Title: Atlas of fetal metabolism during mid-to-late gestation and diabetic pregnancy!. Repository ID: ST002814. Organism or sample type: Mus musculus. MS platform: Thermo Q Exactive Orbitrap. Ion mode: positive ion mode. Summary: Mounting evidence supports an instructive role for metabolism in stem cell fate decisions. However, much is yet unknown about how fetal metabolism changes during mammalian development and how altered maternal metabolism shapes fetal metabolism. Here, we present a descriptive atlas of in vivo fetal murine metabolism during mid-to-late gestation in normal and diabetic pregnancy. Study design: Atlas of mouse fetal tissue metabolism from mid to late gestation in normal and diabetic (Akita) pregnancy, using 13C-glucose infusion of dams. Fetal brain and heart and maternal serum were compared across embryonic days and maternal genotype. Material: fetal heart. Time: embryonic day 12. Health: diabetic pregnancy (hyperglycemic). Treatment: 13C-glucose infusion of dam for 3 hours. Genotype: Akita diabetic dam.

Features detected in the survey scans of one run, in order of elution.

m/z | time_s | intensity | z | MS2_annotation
654.330 | 84 | 2.4e7 | 1 |
504.322 | 84 | 2.4e7 | 1 |
637.302 | 84 | 1.6e6 | 1 |
72.703 | 84 | 1.4e6 | - |
801.550 | 84 | 1.3e6 | 1 |
294.860 | 84 | 1.1e6 | 3 |
672.340 | 84 | 9.0e5 | 1 |
290.188 | 84 | 6.8e5 | - |
334.478 | 84 | 5.6e5 | - |
350.206 | 84 | 5.4e5 | - |
384.581 | 84 | 5.1e5 | 3 |
72.814 | 84 | 4.8e5 | - |
263.684 | 84 | 4.0e5 | - |
328.199 | 84 | 3.7e5 | - |
427.263 | 84 | 3.2e5 | - |
836.542 | 84 | 2.6e5 | - |
288.687 | 84 | 2.4e5 | - |
638.335 | 87 | 1.2e7 | 1 |
902.579 | 87 | 3.9e6 | 1 |
256.850 | 87 | 1.9e6 | 3 |
621.308 | 87 | 1.9e6 | 1 |
628.194 | 87 | 1.4e6 | 1 |
389.253 | 87 | 1.4e6 | 3 |
351.242 | 87 | 1.4e6 | 3 |
702.212 | 87 | 1.2e6 | 1 |
441.787 | 87 | 9.9e5 | 2 |
680.478 | 87 | 9.5e5 | 1 |
554.175 | 87 | 9.2e5 | 1 |
527.335 | 87 | 7.8e5 | 1 |
764.519 | 87 | 7.6e5 | 1 |
70.926 | 87 | 6.9e5 | - |
776.230 | 87 | 6.6e5 | - |
748.526 | 87 | 6.4e5 | - |
362.986 | 87 | 6.1e5 | - |
854.567 | 87 | 5.9e5 | 1 |
363.236 | 87 | 5.8e5 | - |
750.540 | 87 | 5.6e5 | 1 |
777.231 | 87 | 5.6e5 | 1 |
526.360 | 87 | 5.3e5 | 2 |
583.377 | 87 | 4.7e5 | 2 |
850.249 | 87 | 4.6e5 | 1 |
707.539 | 87 | 4.0e5 | - |
540.425 | 87 | 3.9e5 | - |
790.535 | 87 | 3.6e5 | - |
478.974 | 87 | 3.3e5 | - |
491.795 | 87 | 3.3e5 | - |
876.559 | 87 | 3.2e5 | - |
925.268 | 87 | 2.7e5 | - |
858.598 | 87 | 2.6e5 | - |
612.162 | 87 | 2.5e5 | - |
463.782 | 87 | 2.4e5 | - |
632.393 | 87 | 2.2e5 | - |
502.315 | 90 | 3.3e7 | 1 | C29H44NO6+
782.567 | 90 | 9.3e6 | 1 |
806.567 | 90 | 6.0e6 | 1 | C46H81NO8P+
338.341 | 90 | 5.8e6 | 1 |
485.288 | 90 | 4.9e6 | 1 |
918.575 | 90 | 4.8e6 | 1 |
784.582 | 90 | 4.8e6 | 1 |
808.582 | 90 | 4.1e6 | 1 |
832.582 | 90 | 2.3e6 | 1 |
768.567 | 90 | 2.2e6 | 1 |
834.598 | 90 | 1.7e6 | 1 |
391.283 | 90 | 1.6e6 | 1 |
452.320 | 90 | 1.6e6 | 1 |
830.567 | 90 | 1.5e6 | 1 |
780.551 | 90 | 1.5e6 | 1 |
300.198 | 90 | 1.2e6 | 2 |
916.559 | 90 | 1.0e6 | 1 |
293.190 | 90 | 9.3e5 | 2 |
434.779 | 90 | 7.3e5 | 2 |
282.248 | 90 | 7.1e5 | - |
282.312 | 90 | 6.1e5 | - |
804.551 | 90 | 5.9e5 | 1 |
419.315 | 90 | 5.6e5 | - |
544.362 | 90 | 5.5e5 | 1 |
754.536 | 90 | 5.4e5 | 1 |
724.526 | 90 | 5.2e5 | 1 |
740.520 | 90 | 5.1e5 | 1 |
467.278 | 90 | 4.8e5 | - |
445.635 | 90 | 4.6e5 | 3 |
86.951 | 90 | 4.6e5 | - |
84.285 | 90 | 4.6e5 | - |
337.200 | 90 | 4.5e5 | - |
532.384 | 90 | 4.1e5 | - |
394.352 | 90 | 3.6e5 | - |
663.451 | 90 | 3.5e5 | - |
484.383 | 90 | 3.4e5 | - |
89.618 | 90 | 3.3e5 | - |
792.552 | 90 | 3.0e5 | - |
542.426 | 90 | 2.8e5 | - |
341.305 | 90 | 2.5e5 | - |
87.063 | 90 | 2.3e5 | - |
84.509 | 90 | 2.3e5 | - |
482.404 | 90 | 2.3e5 | - |
359.314 | 90 | 2.2e5 | - |
746.566 | 90 | 2.1e5 | - |
758.567 | 93 | 8.4e6 | 1 | PC 34:2, C42H80NO8P [M+H]+
619.612 | 93 | 6.1e6 | 1 |
732.551 | 93 | 4.3e6 | 1 |
282.223 | 93 | 3.3e6 | 1 |
810.598 | 93 | 3.2e6 | 1 | PC 38:4, C46H84NO8P [M+H]+
299.257 | 93 | 3.0e6 | 1 |
591.581 | 93 | 3.0e6 | 1 |
310.309 | 93 | 2.8e6 | 1 |
786.598 | 93 | 2.4e6 | 1 |
282.291 | 93 | 2.4e6 | - |
466.174 | 93 | 2.3e6 | 1 |
384.771 | 93 | 2.2e6 | 2 |
399.250 | 93 | 1.5e6 | 1 |
617.596 | 93 | 1.3e6 | 1 |
282.299 | 93 | 1.2e6 | - |
280.140 | 93 | 1.1e6 | - |
288.253 | 93 | 1.1e6 | - |
450.378 | 93 | 1.0e6 | 1 |
900.563 | 93 | 9.6e5 | 1 |
379.247 | 93 | 9.2e5 | - |
336.325 | 93 | 8.0e5 | 1 |
766.559 | 93 | 7.2e5 | 1 |
380.336 | 93 | 6.2e5 | - |
390.320 | 93 | 6.0e5 | - |
392.315 | 93 | 5.8e5 | - |
704.520 | 93 | 5.5e5 | - |
376.341 | 93 | 5.4e5 | - |
323.305 | 93 | 5.2e5 | - |
83.085 | 93 | 5.1e5 | - |
483.645 | 93 | 5.1e5 | 3 |
488.357 | 93 | 4.7e5 | - |
355.367 | 93 | 4.7e5 | - |
283.154 | 93 | 4.5e5 | - |
91.286 | 93 | 4.4e5 | - |
580.529 | 93 | 4.3e5 | - |
295.226 | 93 | 4.3e5 | - |
400.305 | 93 | 4.2e5 | - |
322.294 | 93 | 3.8e5 | - |
468.388 | 93 | 3.8e5 | - |
599.389 | 93 | 3.7e5 | - |
856.581 | 93 | 3.6e5 | 1 |
422.346 | 93 | 3.4e5 | - |
616.462 | 93 | 3.3e5 | - |
468.191 | 93 | 3.1e5 | - |
226.216 | 93 | 3.0e5 | - |
778.536 | 93 | 3.0e5 | - |
424.362 | 93 | 3.0e5 | - |
296.294 | 93 | 2.9e5 | - |
585.374 | 93 | 2.8e5 | - |
84.396 | 93 | 2.5e5 | - |
556.404 | 93 | 2.4e5 | - |
163.148 | 93 | 2.4e5 | - |
327.336 | 93 | 2.1e5 | - |
282.278 | 95 | 5.3e8 | 1 |
563.549 | 95 | 2.7e8 | 1 | C36H71N2O2+
561.534 | 95 | 9.1e7 | 1 |
299.305 | 95 | 2.4e7 | 1 | C18H39N2O+
760.582 | 95 | 5.5e6 | 1 |
284.294 | 95 | 3.9e6 | 1 |
265.252 | 95 | 3.0e6 | 1 |
316.284 | 95 | 3.0e6 | 1 |
756.551 | 95 | 1.9e6 | 1 |
271.226 | 95 | 1.6e6 | - |
280.208 | 95 | 1.4e6 | 1 |
280.279 | 95 | 1.4e6 | - |
730.536 | 95 | 1.4e6 | 1 |
280.276 | 95 | 1.1e6 | - |
70.569 | 95 | 9.5e5 | - |
297.242 | 95 | 9.5e5 | - |
706.537 | 95 | 8.4e5 | - |
330.263 | 95 | 8.2e5 | - |
280.388 | 95 | 6.8e5 | - |
589.565 | 95 | 6.7e5 | 1 |
563.904 | 95 | 6.4e5 | - |
368.300 | 95 | 6.4e5 | - |
300.289 | 95 | 6.3e5 | - |
279.159 | 95 | 6.3e5 | - |
313.236 | 95 | 5.9e5 | - |
184.169 | 95 | 5.8e5 | - |
558.420 | 95 | 5.7e5 | - |
416.227 | 95 | 5.5e5 | - |
304.174 | 95 | 5.2e5 | - |
242.174 | 95 | 4.9e5 | - |
285.205 | 95 | 4.7e5 | - |
280.328 | 95 | 4.7e5 | - |
498.363 | 95 | 4.5e5 | - |
438.378 | 95 | 4.1e5 | - |
71.085 | 95 | 4.1e5 | - |
426.342 | 95 | 4.0e5 | - |
352.320 | 95 | 3.8e5 | - |
375.310 | 95 | 3.7e5 | - |
142.122 | 95 | 3.7e5 | - |
703.574 | 95 | 3.3e5 | - |
557.504 | 95 | 3.2e5 | - |
320.315 | 95 | 3.0e5 | - |
141.136 | 95 | 2.9e5 | - |
326.304 | 95 | 2.8e5 | - |
280.233 | 95 | 2.8e5 | - |
364.341 | 95 | 2.8e5 | - |
279.231 | 95 | 2.7e5 | - |
749.529 | 95 | 2.6e5 | - |
253.216 | 95 | 2.6e5 | - |
149.023 | 95 | 2.6e5 | - |
420.346 | 95 | 2.4e5 | - |
426.305 | 95 | 2.2e5 | - |
280.263 | 98 | 2.4e8 | 1 |
404.206 | 98 | 4.3e7 | 1 | C22H30NO6+
537.534 | 98 | 2.9e7 | 1 | C34H69N2O2+
297.289 | 98 | 2.4e7 | 1 | C18H37N2O+
256.263 | 98 | 2.4e7 | 1 |
298.273 | 98 | 1.4e7 | 1 |
278.247 | 98 | 1.4e7 | 1 |
387.179 | 98 | 1.3e7 | 1 |
296.257 | 98 | 1.1e7 | 1 |
559.518 | 98 | 9.5e6 | 1 |
263.236 | 98 | 8.3e6 | 1 | C18H31O+
535.519 | 98 | 4.8e6 | 1 |
294.242 | 98 | 4.0e6 | 1 |
243.182 | 98 | 3.7e6 | 2 |
282.331 | 98 | 3.6e6 | 1 |
282.294 | 98 | 3.1e6 | 1 |
314.268 | 98 | 2.4e6 | 1 |
387.192 | 98 | 1.6e6 | 1 |
563.503 | 98 | 1.5e6 | - |
384.294 | 98 | 1.4e6 | - |
247.241 | 98 | 1.1e6 | - |
358.367 | 98 | 1.0e6 | - |
563.513 | 98 | 9.8e5 | - |
442.337 | 98 | 8.3e5 | 1 |
286.237 | 98 | 8.0e5 | - |
382.279 | 98 | 7.8e5 | - |
295.273 | 98 | 7.4e5 | - |
500.377 | 98 | 6.7e5 | - |
340.268 | 98 | 6.5e5 | - |
269.210 | 98 | 6.0e5 | - |
282.237 | 98 | 5.7e5 | - |
292.284 | 98 | 5.7e5 | - |
440.321 | 98 | 5.5e5 | - |
362.758 | 98 | 5.5e5 | 2 |
336.310 | 98 | 5.0e5 | - |
212.200 | 98 | 4.9e5 | - |
140.886 | 98 | 4.9e5 | - |
341.315 | 98 | 4.8e5 | - |
563.369 | 98 | 4.6e5 | - |
302.232 | 98 | 4.5e5 | - |
72.044 | 98 | 4.4e5 | - |
261.221 | 98 | 4.3e5 | - |
579.544 | 98 | 4.2e5 | - |
701.557 | 98 | 4.0e5 | - |
668.451 | 98 | 4.0e5 | - |
121.064 | 98 | 3.9e5 | - |
398.310 | 98 | 3.8e5 | - |
563.185 | 98 | 3.5e5 | - |
300.252 | 98 | 3.3e5 | - |
182.154 | 98 | 3.3e5 | - |
310.258 | 98 | 3.2e5 | - |
196.169 | 98 | 3.1e5 | - |
224.200 | 98 | 3.1e5 | - |
354.336 | 98 | 3.0e5 | - |
128.107 | 98 | 2.6e5 | - |
118.065 | 98 | 2.3e5 | - |
231.159 | 98 | 2.2e5 | - |
249.184 | 98 | 2.0e5 | - |
316.320 | 101 | 1.2e7 | 1 | C19H42NO2+
282.229 | 101 | 3.4e6 | 1 |
420.200 | 101 | 3.0e6 | 1 |
228.232 | 101 | 2.5e6 | 1 |
509.503 | 101 | 2.4e6 | 1 |
283.117 | 101 | 2.1e6 | 1 |
403.174 | 101 | 2.0e6 | 1 |
330.335 | 101 | 1.8e6 | 1 |
326.253 | 101 | 1.7e6 | - |
282.149 | 101 | 1.5e6 | - |
245.226 | 101 | 1.4e6 | 1 |
324.237 | 101 | 1.3e6 | - |
309.226 | 101 | 1.3e6 | - |
312.252 | 101 | 1.3e6 | - |
280.215 | 101 | 1.3e6 | 1 |
296.185 | 101 | 1.1e6 | - |
270.242 | 101 | 9.4e5 | - |
310.237 | 101 | 9.2e5 | - |
267.122 | 101 | 8.7e5 | - |
563.412 | 101 | 8.3e5 | - |
280.135 | 101 | 7.9e5 | - |
272.185 | 101 | 7.0e5 | - |
276.232 | 101 | 6.4e5 | - |
485.357 | 101 | 6.3e5 | - |
228.195 | 101 | 6.2e5 | - |
292.226 | 101 | 6.2e5 | - |
156.138 | 101 | 5.1e5 | - |
328.247 | 101 | 5.0e5 | - |
428.372 | 101 | 4.7e5 | - |
507.488 | 101 | 4.4e5 | - |
119.048 | 101 | 4.3e5 | - |
70.065 | 101 | 4.3e5 | - |
273.289 | 101 | 4.3e5 | - |
320.255 | 101 | 4.0e5 | - |
254.247 | 101 | 3.9e5 | - |
308.294 | 101 | 3.7e5 | - |
291.242 | 101 | 3.6e5 | - |
561.395 | 101 | 3.6e5 | - |
286.273 | 101 | 3.6e5 | - |
293.231 | 101 | 3.5e5 | - |
210.185 | 101 | 3.1e5 | - |
325.248 | 101 | 2.9e5 | - |
373.294 | 101 | 2.9e5 | - |
265.200 | 101 | 2.8e5 | - |
356.278 | 101 | 2.6e5 | - |
240.231 | 101 | 2.5e5 | - |
242.211 | 101 | 2.4e5 | - |
81.069 | 101 | 2.3e5 | - |
456.352 | 101 | 2.1e5 | - |
105.069 | 101 | 2.1e5 | - |
288.289 | 104 | 3.6e7 | 1 |
419.169 | 104 | 4.4e6 | 1 | C22H27O8+
436.195 | 104 | 2.6e6 | 1 |
524.370 | 104 | 1.9e6 | 1 |
200.200 | 104 | 1.4e6 | - |
249.169 | 104 | 1.0e6 | - |
544.339 | 104 | 1.0e6 | 1 |
511.519 | 104 | 9.7e5 | 1 |
522.355 | 104 | 8.6e5 | 1 |
266.196 | 104 | 8.3e5 | - |
198.185 | 104 | 7.5e5 | - |
282.304 | 104 | 5.4e5 | - |
280.308 | 104 | 4.9e5 | - |
502.294 | 104 | 4.0e5 | - |
282.347 | 104 | 4.0e5 | - |
482.323 | 104 | 3.7e5 | - |
214.180 | 104 | 3.7e5 | - |
255.158 | 104 | 3.4e5 | - |
149.132 | 104 | 2.9e5 | - |
526.312 | 104 | 2.4e5 | - |
207.159 | 104 | 2.3e5 | - |
135.117 | 104 | 2.2e5 | - |
163.132 | 107 | 4.3e6 | - |
496.338 | 107 | 3.9e6 | 1 |
258.279 | 107 | 3.3e6 | 1 |
251.185 | 107 | 3.2e6 | 1 |
400.341 | 107 | 1.6e6 | 1 |
186.148 | 107 | 1.3e6 | - |
481.472 | 107 | 1.3e6 | 1 |
180.159 | 107 | 1.3e6 | - |
401.158 | 107 | 1.2e6 | 1 |
520.338 | 107 | 9.5e5 | - |
372.310 | 107 | 7.2e5 | - |
279.093 | 107 | 6.8e5 | - |
360.200 | 107 | 4.8e5 | - |
329.315 | 107 | 4.8e5 | - |
426.357 | 107 | 4.4e5 | - |
268.211 | 107 | 4.3e5 | - |
203.139 | 107 | 3.9e5 | - |
229.143 | 107 | 2.7e5 | - |
326.232 | 107 | 2.6e5 | - |
332.315 | 107 | 2.2e5 | - |
454.292 | 107 | 2.0e5 | - |
230.247 | 110 | 7.1e6 | 1 |
171.149 | 110 | 9.8e5 | - |
282.210 | 110 | 5.8e5 | - |
191.127 | 110 | 5.7e5 | - |
371.326 | 110 | 4.2e5 | - |
198.148 | 110 | 3.9e5 | - |
272.258 | 110 | 3.3e5 | - |
416.336 | 110 | 2.6e5 | - |
494.323 | 110 | 2.5e5 | - |
210.148 | 110 | 2.4e5 | - |
245.185 | 110 | 2.4e5 | - |
398.325 | 110 | 2.0e5 | - |
169.122 | 110 | 2.0e5 | - |
172.133 | 112 | 5.0e6 | 1 | C9H18NO2+
301.284 | 112 | 2.3e6 | 1 |
193.143 | 112 | 2.0e6 | - |
241.190 | 112 | 1.9e6 | 1 |
343.294 | 112 | 1.8e6 | 1 |
282.265 | 112 | 1.6e6 | - |
210.170 | 112 | 1.1e6 | - |
212.164 | 112 | 5.4e5 | - |
188.164 | 112 | 5.2e5 | - |
155.106 | 112 | 4.7e5 | - |
109.101 | 112 | 3.7e5 | - |
200.164 | 112 | 3.2e5 | - |
434.180 | 112 | 2.9e5 | - |
215.127 | 112 | 2.1e5 | - |
302.195 | 115 | 5.1e6 | 1 |
221.169 | 115 | 1.7e6 | 2 |
190.143 | 115 | 1.2e6 | - |
152.128 | 115 | 9.7e5 | - |
158.117 | 115 | 8.8e5 | - |
229.191 | 115 | 7.5e5 | - |
170.154 | 115 | 6.5e5 | - |
313.320 | 115 | 3.8e5 | - |
231.170 | 115 | 3.5e5 | - |
185.117 | 115 | 2.2e5 | - |
192.159 | 118 | 1.3e8 | 1 | Triisopropanolamine, C9H21NO3 [M+H]+
201.159 | 118 | 1.9e7 | - |
174.148 | 118 | 1.7e6 | - |
285.289 | 118 | 1.3e6 | 1 |
256.175 | 118 | 8.3e5 | - |
256.130 | 118 | 7.2e5 | - |
239.148 | 118 | 4.6e5 | - |
218.138 | 118 | 3.7e5 | - |
216.159 | 118 | 3.0e5 | - |
171.101 | 118 | 2.5e5 | - |
